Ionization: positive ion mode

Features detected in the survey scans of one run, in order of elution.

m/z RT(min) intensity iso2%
597.302 12.30 1.7e1 -
140.991 12.30 1.7e1 -
561.398 12.31 1.2e1 -
158.967 12.32 2.4e1 -
154.998 12.32 1.8e1 -
117.966 12.32 1.0e1 -
100.962 12.33 7.2e0 -
110.022 12.35 3.2e1 -
393.337 12.35 1.2e1 -
128.955 12.35 1.3e1 -
102.095 12.35 1.0e1 -
101.014 12.35 1.0e1 -
130.970 12.35 1.0e1 -
100.013 12.37 1.4e1 -
335.265 12.39 2.7e1 -
145.961 12.40 2.5e1 -
201.021 12.40 1.6e1 -
111.984 12.40 1.1e1 -
102.099 12.41 1.0e1 -
184.991 12.41 3.7e1 -
340.360 12.41 2.3e1 -
139.993 12.42 5.5e1 -
335.272 12.43 2.6e1 -
556.463 12.43 2.1e1 -
112.518 12.43 1.9e1 -
112.523 12.45 2.6e1 -
301.141 12.45 1.1e1 -
141.000 12.46 2.7e1 -
243.896 12.46 1.7e1 -
101.076 12.46 1.7e1 -
433.240 12.46 1.1e1 -
355.277 12.46 8.1e0 -
380.355 12.46 7.1e0 -
512.430 12.47 3.7e1 -
556.453 12.47 3.1e1 -
115.968 12.47 1.9e1 -
165.993 12.48 1.6e1 -
141.964 12.49 5.2e1 -
498.294 12.50 7.1e0 -
474.358 12.51 1.0e1 -
